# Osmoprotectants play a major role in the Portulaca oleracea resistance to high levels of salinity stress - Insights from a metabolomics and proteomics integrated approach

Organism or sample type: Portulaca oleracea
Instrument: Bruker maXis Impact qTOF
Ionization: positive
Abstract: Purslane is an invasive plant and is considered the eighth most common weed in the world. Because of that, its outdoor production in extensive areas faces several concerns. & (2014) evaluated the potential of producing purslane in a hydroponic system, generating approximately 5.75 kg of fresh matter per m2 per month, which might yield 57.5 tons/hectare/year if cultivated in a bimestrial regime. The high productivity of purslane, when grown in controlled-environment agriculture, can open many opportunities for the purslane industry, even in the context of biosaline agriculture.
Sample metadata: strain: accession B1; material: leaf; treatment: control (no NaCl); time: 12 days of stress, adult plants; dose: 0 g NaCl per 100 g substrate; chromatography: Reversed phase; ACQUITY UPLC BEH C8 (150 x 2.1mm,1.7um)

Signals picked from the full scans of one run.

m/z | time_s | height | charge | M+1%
761.388 | 71 | 2.3e3 | - | -
745.414 | 72 | 6.6e3 | 1 | 38
772.484 | 72 | 6.4e3 | 1 | 44
777.440 | 72 | 5.9e3 | 1 | 46
740.457 | 72 | 3.5e3 | 1 | 42
793.414 | 72 | 2.1e3 | - | -
285.335 | 73 | 3.6e3 | - | -
409.275 | 75 | 3.6e3 | 1 | 43
301.142 | 76 | 2.2e3 | - | -
717.419 | 78 | 2.0e3 | 1 | 56
583.415 | 80 | 5.8e3 | - | -
601.424 | 81 | 1.7e4 | 1 | 38
565.405 | 81 | 2.6e3 | 1 | 46
600.418 | 82 | 2.1e4 | - | -
584.420 | 82 | 3.4e3 | 1 | 51
288.922 | 84 | 3.5e3 | - | -
599.410 | 85 | 1.9e3 | - | -
639.382 | 85 | 2.3e3 | - | -
510.356 | 88 | 2.5e3 | - | -
743.437 | 90 | 2.4e3 | 1 | 35
829.507 | 90 | 3.2e3 | 1 | 56
824.552 | 90 | 2.9e3 | 1 | 53
294.939 | 93 | 3.9e3 | - | -
813.513 | 93 | 2.8e3 | 1 | 75
353.267 | 94 | 2.8e3 | - | -
469.329 | 96 | 2.8e3 | - | -
304.261 | 96 | 2.0e3 | - | -
601.425 | 97 | 3.4e4 | 1 | 34
600.418 | 97 | 2.2e4 | - | -
811.498 | 98 | 2.2e3 | 1 | 69
489.806 | 99 | 2.6e3 | - | -
471.796 | 99 | 2.0e3 | - | -
806.542 | 99 | 1.8e3 | 1 | 49
762.492 | 100 | 3.2e3 | 1 | 50
321.206 | 100 | 2.7e3 | - | -
934.641 | 100 | 2.7e3 | 1 | 59
955.568 | 100 | 1.9e3 | 1 | 69
639.382 | 101 | 2.9e3 | - | -
570.386 | 101 | 1.9e3 | - | -
623.408 | 102 | 2.0e3 | 1 | 52
909.538 | 107 | 5.6e3 | 1 | 71
329.172 | 109 | 2.4e3 | - | -
284.958 | 110 | 1.9e3 | - | -
381.298 | 111 | 3.0e3 | 1 | 30
939.549 | 113 | 4.5e3 | 1 | 89
585.430 | 115 | 6.5e3 | - | -
584.424 | 116 | 4.9e3 | - | -
710.476 | 116 | 3.5e3 | 1 | 46
586.434 | 117 | 3.3e3 | - | -
740.524 | 118 | 1.9e3 | 1 | 64
429.241 | 119 | 1.2e4 | 1 | 31
413.267 | 120 | 2.0e4 | 1 | 28
834.540 | 121 | 4.2e3 | 1 | 64
391.285 | 121 | 2.3e4 | 1 | 29
760.512 | 121 | 2.5e3 | 1 | 52
1027.558 | 123 | 5.2e3 | 1 | 65
1095.545 | 123 | 3.5e3 | 1 | 55
959.572 | 124 | 2.8e5 | 1 | 56
954.617 | 124 | 1.9e5 | 1 | 56
975.545 | 124 | 3.5e4 | 1 | 58
371.316 | 124 | 7.5e3 | 1 | 26
1079.523 | 124 | 2.0e3 | 1 | 61
850.545 | 126 | 2.7e3 | 1 | 61
586.360 | 127 | 2.2e3 | - | -
570.386 | 127 | 1.9e3 | - | -
585.356 | 128 | 5.1e3 | - | -
712.492 | 130 | 4.8e3 | 1 | 52
489.808 | 130 | 2.7e3 | - | -
762.530 | 131 | 2.6e3 | 1 | 43
745.503 | 131 | 1.8e3 | 1 | 36
360.325 | 134 | 1.2e4 | 1 | 31
288.922 | 134 | 2.8e3 | - | -
338.343 | 134 | 4.8e4 | 1 | 24
376.299 | 134 | 4.6e3 | 1 | 24
321.316 | 135 | 3.6e3 | 1 | 28
569.434 | 136 | 2.4e4 | - | -
607.394 | 137 | 1.9e3 | - | -
551.426 | 138 | 3.6e4 | 1 | 46
568.429 | 138 | 4.4e4 | - | -
570.438 | 138 | 7.2e3 | 1 | 24
961.588 | 139 | 2.2e4 | 1 | 61
956.632 | 139 | 1.9e4 | 1 | 50
569.382 | 139 | 3.6e3 | - | -
977.562 | 139 | 2.6e3 | 1 | 71
457.262 | 140 | 2.0e3 | - | -
293.176 | 141 | 2.2e3 | - | -
852.561 | 141 | 2.2e3 | 1 | 54
331.262 | 141 | 2.2e3 | - | -
309.280 | 142 | 3.7e3 | 1 | 30
419.317 | 142 | 2.5e3 | - | -
441.299 | 142 | 2.1e3 | 1 | 38
736.492 | 143 | 3.9e3 | 1 | 51
294.939 | 143 | 3.0e3 | - | -
778.539 | 144 | 5.8e4 | 1 | 50
926.536 | 144 | 2.3e3 | - | -
688.492 | 145 | 4.6e3 | 1 | 45
781.550 | 145 | 2.1e3 | - | -
800.527 | 147 | 1.0e4 | 1 | 28
925.534 | 147 | 3.0e3 | - | -
714.508 | 148 | 6.6e3 | 1 | 42
